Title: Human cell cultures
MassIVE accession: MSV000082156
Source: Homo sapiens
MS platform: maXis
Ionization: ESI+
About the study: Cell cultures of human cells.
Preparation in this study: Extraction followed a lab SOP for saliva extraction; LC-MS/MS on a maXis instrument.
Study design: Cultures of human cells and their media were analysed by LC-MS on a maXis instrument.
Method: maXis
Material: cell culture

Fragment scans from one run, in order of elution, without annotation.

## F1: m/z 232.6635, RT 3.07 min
199.141;47
163.109;69
160.101;62
146.087;34
143.118;100
142.091;34
126.108;33
126.093;34
125.110;82
99.044;32

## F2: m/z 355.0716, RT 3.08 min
353.204;82
275.099;64
274.095;77
273.092;81
270.984;65
261.025;91
260.997;57
253.176;62
227.098;67
181.063;100

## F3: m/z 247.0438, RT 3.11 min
224.035;22
215.096;22
215.015;37
209.999;21
206.017;40
197.011;100
181.065;20
167.997;23
139.059;17
119.921;35

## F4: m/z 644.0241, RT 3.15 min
642.490;59
632.214;65
573.998;85
545.988;100
515.076;90
488.020;73
456.256;62
415.991;81
412.090;57
318.827;64

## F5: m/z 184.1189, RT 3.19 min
177.976;25
161.100;100
159.971;30
143.092;34
141.958;57
129.010;7
125.094;30
123.118;23
111.042;11

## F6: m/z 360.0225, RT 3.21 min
307.157;67
301.863;49
283.926;75
271.104;56
256.827;86
256.006;75
230.929;53
173.085;61
160.090;80
120.065;100

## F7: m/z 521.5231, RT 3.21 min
503.213;22
498.498;100
489.476;26
450.014;18
329.193;25
315.172;19
312.101;20
308.940;19
285.083;17
165.055;21

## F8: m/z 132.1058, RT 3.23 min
86.098;100

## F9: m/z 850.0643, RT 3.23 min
850.061;26
809.012;32
808.004;100
644.034;14
494.852;11
391.008;13
299.941;12
271.164;14
233.081;31
210.129;15

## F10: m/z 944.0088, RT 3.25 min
944.006;100
867.199;20
822.259;44
791.030;21
644.013;27
525.957;27
485.142;28
323.150;42
321.187;29
318.866;28

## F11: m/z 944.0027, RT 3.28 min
819.284;36
814.922;38
761.805;35
657.963;38
644.007;100
640.943;47
622.035;57
486.323;50
400.171;41
227.085;38

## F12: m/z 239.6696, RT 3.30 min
160.095;100
157.134;67
143.079;48
142.084;27
140.114;21
139.123;27
122.134;18
121.104;24
118.091;18
100.075;23

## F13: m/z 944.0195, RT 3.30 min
941.800;75
863.825;100
603.914;97
575.046;77
500.288;71
363.915;93
342.968;84
265.048;99
229.098;75
225.155;71

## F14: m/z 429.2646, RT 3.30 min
407.079;33
373.183;35
257.139;22
246.164;26
202.106;100
176.069;27
171.067;30
165.092;23
125.099;22
102.093;29

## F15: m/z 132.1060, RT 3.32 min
132.102;100
113.964;15
99.044;16
97.993;11
86.096;54

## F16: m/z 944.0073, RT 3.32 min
943.996;100
868.751;18
710.785;15
601.021;18
554.063;15
550.004;16
423.725;18
355.227;21
329.341;19
321.239;28

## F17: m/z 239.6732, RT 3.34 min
223.124;42
211.028;36
176.018;38
160.100;100
157.131;92
140.074;37
139.129;70
126.091;68
96.080;35
82.060;35

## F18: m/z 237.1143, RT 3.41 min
220.043;42
212.035;55
194.986;53
178.973;92
178.106;71
177.085;63
175.114;78
173.945;100
159.128;57
155.067;71

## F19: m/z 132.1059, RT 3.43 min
132.104;100
113.981;8
113.964;17
111.022;10
86.098;66

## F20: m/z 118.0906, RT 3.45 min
118.087;100
92.392;5

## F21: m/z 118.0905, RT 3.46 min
118.126;3
118.086;100
117.060;9

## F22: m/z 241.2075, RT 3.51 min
241.208;100
187.146;20
181.048;26
164.111;24
158.129;32
157.137;22
116.098;23
111.090;22
108.086;18
86.097;24

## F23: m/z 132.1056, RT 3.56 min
132.103;100
113.982;10
113.966;8
109.100;2
86.100;35

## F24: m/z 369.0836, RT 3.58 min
369.078;100
326.931;6
288.118;7
275.038;10
272.121;7
261.020;45
257.095;14
245.100;6
244.090;10
177.087;6

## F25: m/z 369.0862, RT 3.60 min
353.043;18
283.109;17
275.038;34
273.105;24
272.936;17
262.026;21
261.022;100
229.970;23
171.069;23
153.002;33

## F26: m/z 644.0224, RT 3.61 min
644.013;100
641.020;12
519.014;5
448.978;6
373.953;6
363.222;6
334.841;6
328.203;5
307.045;5
279.128;6

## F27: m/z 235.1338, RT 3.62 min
235.132;100
170.945;20
130.086;18
114.059;24
113.990;14

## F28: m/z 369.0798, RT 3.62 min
369.077;100
330.993;27
275.047;42
271.124;36
270.089;25
260.166;33
239.132;27
227.079;31
167.073;27
123.040;34

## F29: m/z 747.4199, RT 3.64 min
745.386;6
622.129;6
486.782;6
444.061;6
403.211;16
392.880;6
386.194;9
385.196;100
185.089;7
127.044;11

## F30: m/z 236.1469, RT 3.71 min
229.103;83
220.098;67
217.005;100
194.995;31
190.773;72
179.112;15
162.063;54
143.122;45
142.123;83
94.026;68

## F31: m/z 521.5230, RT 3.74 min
509.004;62
508.013;36
507.483;36
498.497;100
428.028;20
418.990;19
276.080;21
249.148;24
214.053;21
176.060;31

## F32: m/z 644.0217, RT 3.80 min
644.014;100
598.086;4
548.115;4
491.716;5
471.005;4
267.124;4
248.809;5
223.098;6
204.975;5
108.058;6

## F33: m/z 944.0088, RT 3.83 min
944.004;100
922.477;13
905.172;22
728.980;13
719.885;13
521.641;14
461.231;14
352.874;14
314.162;10
194.008;13

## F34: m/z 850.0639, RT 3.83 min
847.637;20
809.003;46
807.995;100
588.071;14
541.965;14
482.963;15
471.979;18
411.947;17
229.086;13
129.054;15

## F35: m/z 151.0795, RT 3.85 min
151.077;100
149.079;12
108.092;8
107.086;98
105.073;15

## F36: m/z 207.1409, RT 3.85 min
207.138;100
188.971;20

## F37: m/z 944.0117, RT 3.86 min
701.646;67
684.926;84
650.100;70
600.998;93
424.805;76
307.197;88
281.212;66
278.938;87
243.137;100
140.899;96

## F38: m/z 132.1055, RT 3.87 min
132.104;88
113.962;15
87.100;8
86.963;4
86.096;100

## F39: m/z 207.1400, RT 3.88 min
165.062;100
132.966;75
113.989;61
111.116;64

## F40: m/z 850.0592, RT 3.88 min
847.529;11
809.052;12
808.991;15
808.003;100
764.924;11
675.984;18
543.966;17
429.915;14
397.060;11
218.117;13

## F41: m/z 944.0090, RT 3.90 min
944.007;100
754.711;13
687.023;13
666.227;13
664.828;15
358.096;14
314.183;14
293.127;16
270.125;16
174.099;14

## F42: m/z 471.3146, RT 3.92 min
471.314;100
411.930;27
373.150;24
371.222;49
301.147;32
286.859;23
225.031;28
203.114;24
193.088;30
181.977;40

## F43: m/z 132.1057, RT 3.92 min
132.103;88
113.967;35
87.100;38
86.098;100

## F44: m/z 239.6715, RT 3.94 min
213.171;24
203.138;26
198.117;31
191.912;27
160.092;25
157.134;100
151.081;18
139.120;35
120.972;23
113.094;31

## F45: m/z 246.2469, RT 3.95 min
246.245;100
231.197;8
229.178;15
228.238;10
227.074;16
205.021;14
169.124;15

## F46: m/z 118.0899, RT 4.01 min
118.088;100
100.077;12

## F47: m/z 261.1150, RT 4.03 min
261.115;100
244.229;10
225.120;9
202.142;8
189.008;7
174.999;10
151.073;9
150.974;10
127.077;7
118.000;9

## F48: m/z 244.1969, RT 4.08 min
227.172;16
226.181;100
191.138;12
182.159;12
180.175;12
130.059;10
129.103;12
123.084;10
107.088;11
97.105;10

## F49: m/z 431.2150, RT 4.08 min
429.236;40
397.208;32
391.079;35
327.904;32
311.083;29
151.071;64
135.079;35
133.064;27
119.085;100
91.052;33

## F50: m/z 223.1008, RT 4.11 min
196.968;8
149.024;100
141.000;9
114.091;9
83.088;13

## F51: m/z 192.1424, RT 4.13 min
192.140;100
174.015;1
168.027;1
155.005;2
119.051;16
109.104;1
91.052;2
88.041;2

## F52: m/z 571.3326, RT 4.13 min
554.139;35
552.982;30
533.393;32
531.502;65
371.219;100
329.939;52
258.871;31
235.126;30
217.094;42
202.109;45

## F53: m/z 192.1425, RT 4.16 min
192.141;100
175.082;3
174.152;13
135.050;14
131.086;12
119.050;20

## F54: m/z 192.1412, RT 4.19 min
175.033;19
170.006;10
163.032;54
151.042;37
131.927;36
119.051;100
107.071;42
103.027;42

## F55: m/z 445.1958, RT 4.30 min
355.981;29
349.150;21
320.065;21
293.175;24
239.022;24
165.053;43
147.063;51
136.083;23
120.091;30
119.088;100

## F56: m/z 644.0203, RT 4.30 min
622.003;94
578.320;59
573.031;68
467.172;68
397.011;51
392.063;63
337.897;73
311.869;75
234.893;72
172.028;100

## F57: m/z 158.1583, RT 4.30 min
158.155;100
141.091;4
114.943;21
102.095;31

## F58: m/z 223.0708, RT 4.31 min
223.068;53
210.004;33
209.010;100
207.031;30
207.015;30
200.974;17
195.989;38
167.952;10
165.083;41
160.093;25

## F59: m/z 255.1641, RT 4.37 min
237.149;10
199.101;11
196.145;33
195.136;100
192.144;9
167.148;19
151.145;9
139.070;17
137.095;12
109.102;9

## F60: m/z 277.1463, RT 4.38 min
277.144;100
126.098;10
105.068;13

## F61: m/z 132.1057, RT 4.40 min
132.105;90
113.965;6
87.944;6
87.106;9
86.098;100

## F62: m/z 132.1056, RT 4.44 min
132.104;100
113.056;7
87.103;8
86.098;29

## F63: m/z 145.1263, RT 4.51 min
145.123;100
127.658;3
103.077;13

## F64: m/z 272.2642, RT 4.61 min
261.077;46
255.251;41
254.251;100
253.213;32
199.130;39
186.882;25
185.103;39
180.107;36
157.956;48
96.094;33

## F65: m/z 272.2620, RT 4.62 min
268.856;15
255.253;26
254.243;100
237.195;30
212.982;23
163.108;6
154.086;27
102.104;7
99.111;23

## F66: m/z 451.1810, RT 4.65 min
371.959;81
334.913;64
333.166;44
321.835;100
197.065;64
166.836;71
142.092;77
100.077;93

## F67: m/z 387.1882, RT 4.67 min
385.223;17
369.081;21
339.229;15
301.152;14
267.114;24
247.064;19
129.057;16
121.063;71
111.050;26
105.072;100

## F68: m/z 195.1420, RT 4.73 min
195.139;100
177.014;19
167.144;27
151.145;21
149.133;28
140.080;14
125.094;16
123.084;12
111.082;21
109.102;12

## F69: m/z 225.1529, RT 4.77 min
225.150;100
210.122;8
209.117;7
182.983;7
182.957;10
143.960;2

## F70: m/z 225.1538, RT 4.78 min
225.154;100
209.135;23
207.126;27
207.059;33
194.166;25
163.108;16
161.102;23
141.960;15

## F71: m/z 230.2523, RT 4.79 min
230.249;100
215.092;18
213.175;20
212.866;17
195.136;19
192.073;30
188.968;15
171.061;20
160.093;21
101.058;23

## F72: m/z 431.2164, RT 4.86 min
429.200;18
345.119;15
298.131;14
297.134;90
279.124;27
253.152;19
155.106;20
147.063;17
133.064;100
129.050;17

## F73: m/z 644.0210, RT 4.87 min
644.012;100
619.032;10
544.161;8
539.068;11
485.218;14
413.261;10
359.109;12
343.927;14
238.910;8
176.071;11

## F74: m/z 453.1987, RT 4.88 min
453.194;100
451.319;10
419.279;7
368.984;13
322.194;10
263.206;4
257.951;9
185.993;9
176.144;5
172.140;10

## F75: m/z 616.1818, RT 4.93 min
616.174;100
614.192;23
601.440;20
558.178;26
557.160;54
555.191;11
498.146;36
468.107;17
437.207;14
214.919;11

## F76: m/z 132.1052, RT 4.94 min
132.105;89
114.066;4
86.097;100

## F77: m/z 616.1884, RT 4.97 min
616.180;100
614.190;8
559.176;5
558.165;15
557.167;28
533.550;3
499.148;6
498.149;27
497.133;10
285.932;3

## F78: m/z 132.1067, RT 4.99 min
132.104;100
118.010;32
113.966;37
88.064;6
86.098;52

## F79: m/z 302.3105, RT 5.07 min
287.302;11
285.274;13
284.291;100
267.942;44
242.136;22
213.182;37
123.118;45
114.050;49
86.067;68
85.049;46

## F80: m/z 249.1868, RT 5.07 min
249.184;100
227.081;14
218.058;18
150.972;14
133.103;16

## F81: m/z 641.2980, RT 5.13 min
639.278;25
489.142;28
439.185;25
438.202;39
437.194;100
421.034;30
256.064;33
221.996;30
157.086;22
119.084;26

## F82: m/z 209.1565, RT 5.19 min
179.081;100
82.025;85

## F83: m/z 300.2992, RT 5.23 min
283.287;22
282.282;100
282.235;17
281.117;13
279.033;13
252.274;12
239.971;13
133.928;13
127.074;15
99.087;14

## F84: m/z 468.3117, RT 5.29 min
451.959;19
445.130;28
421.172;31
377.038;28
299.079;20
274.182;39
234.081;32
184.080;100
149.055;37
140.110;40

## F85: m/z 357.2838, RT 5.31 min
357.279;100
319.021;16
219.181;18
215.177;34
199.092;14
195.139;19
165.084;15
109.102;22
95.104;26
95.089;21

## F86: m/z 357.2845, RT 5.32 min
357.284;100
355.289;16
339.293;10
327.187;11
321.251;13
236.097;12
203.180;21
195.144;14
161.124;11
145.092;15

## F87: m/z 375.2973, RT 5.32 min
358.281;76
357.282;100
340.282;20
321.257;21
315.241;20
289.215;19
243.210;27
211.152;19
175.145;26
107.087;19

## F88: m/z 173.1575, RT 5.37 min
173.159;100
156.963;19
154.968;16
154.943;16
152.037;31
131.929;19
130.934;20
89.061;20
88.051;20

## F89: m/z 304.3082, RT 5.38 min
289.133;86
231.852;100
225.920;73
217.973;39
203.067;93
184.076;55
115.111;39

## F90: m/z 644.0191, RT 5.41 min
644.013;100
620.870;14
619.965;13
488.965;16
421.962;8
403.023;14
382.842;9
364.067;14
331.127;9
217.004;16

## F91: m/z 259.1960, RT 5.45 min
241.171;6
241.110;5
223.135;4
148.074;5
147.065;34
130.058;8
129.056;100
129.031;8
111.046;17
101.061;14

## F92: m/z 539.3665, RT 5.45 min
283.179;3
282.175;16
281.171;100
184.075;4
104.107;3

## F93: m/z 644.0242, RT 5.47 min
642.194;65
642.146;71
573.325;60
469.740;100
460.927;97
397.111;60
357.094;73
268.158;66
189.094;70
161.001;99

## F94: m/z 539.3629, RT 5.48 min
523.200;16
442.401;14
401.142;17
395.470;18
309.051;19
281.180;15
229.912;21
184.076;100
141.996;18
104.109;33

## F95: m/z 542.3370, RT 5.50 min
499.011;66
480.491;71
437.793;53
415.971;57
375.100;68
343.141;56
325.272;53
248.956;60
211.043;100
207.091;53

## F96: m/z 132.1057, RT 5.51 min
132.103;100
115.954;9
113.962;19
91.014;10
86.098;53

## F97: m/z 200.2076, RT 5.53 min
200.204;100
182.951;12
181.162;7
173.085;6
141.962;5

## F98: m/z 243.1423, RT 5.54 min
207.145;83
198.130;76
189.109;41
124.120;58
113.096;90
81.074;100

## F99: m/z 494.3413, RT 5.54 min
451.934;3
308.140;3
281.125;3
219.098;3
186.077;5
184.073;100
166.065;4
125.003;4
105.114;4
104.109;18

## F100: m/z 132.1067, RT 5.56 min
132.104;100
115.078;9
86.098;47
